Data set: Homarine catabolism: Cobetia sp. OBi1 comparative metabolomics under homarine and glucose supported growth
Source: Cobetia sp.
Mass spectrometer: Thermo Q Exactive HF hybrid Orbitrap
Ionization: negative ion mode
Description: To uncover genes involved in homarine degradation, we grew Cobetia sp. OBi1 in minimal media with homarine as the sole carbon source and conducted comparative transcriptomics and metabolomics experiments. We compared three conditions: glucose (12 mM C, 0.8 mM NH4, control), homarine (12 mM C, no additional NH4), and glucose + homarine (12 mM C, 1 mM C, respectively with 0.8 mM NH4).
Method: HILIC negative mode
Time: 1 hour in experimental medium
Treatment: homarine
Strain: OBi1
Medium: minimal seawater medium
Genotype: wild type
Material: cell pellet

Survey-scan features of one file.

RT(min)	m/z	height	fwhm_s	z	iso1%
14.83	304.061	6.2e4	11	-	-
14.83	158.892	5.6e4	37	-	-
14.83	164.895	5.4e4	26	-	-
14.85	239.871	9.6e4	29	-	-
14.85	61.027	5.0e4	19	-	-
14.85	728.228	3.9e4	6	-	-
14.85	158.943	3.5e4	32	-	-
14.87	316.847	4.0e4	30	-	-
14.89	228.932	6.3e4	12	-	-
14.90	234.872	1.3e5	30	-	-
14.90	237.124	6.8e4	149	-	-
14.90	212.133	6.7e4	25	-	-
14.92	230.105	3.5e4	15	-	-
14.92	137.046	3.1e4	8	-	-
14.92	118.950	3.0e4	19	-	-
14.96	273.002	3.4e4	19	-	-
14.96	99.044	3.4e4	105	-	-
14.98	133.040	7.9e4	48	-	-
14.98	201.078	6.1e4	8	-	-
14.98	185.083	4.9e4	5	-	-
14.98	228.089	4.4e4	29	-	-
15.00	107.037	3.4e4	25	-	-
15.00	358.881	3.1e4	36	-	-
15.02	74.993	1.9e5	9	-	-
15.05	77.968	3.0e4	35	-	-
15.07	96.976	2.8e5	5	-	-
15.09	320.896	3.9e4	9	-	-
15.09	112.003	3.4e4	21	-	-
15.09	103.998	3.2e4	43	-	-
15.11	126.904	1.1e5	16	-	-
15.11	136.891	1.1e5	5	-	-
15.11	98.963	9.6e4	8	-	-
15.11	97.958	9.0e4	18	-	-
15.11	125.899	7.9e4	18	-	-
15.11	196.885	6.1e4	11	-	-
15.11	238.891	4.2e4	14	-	-
15.12	122.035	2.1e5	19	-	-
15.12	210.078	3.9e4	50	-	-
15.12	196.062	3.9e4	25	-	-
15.12	193.073	3.9e4	15	-	-
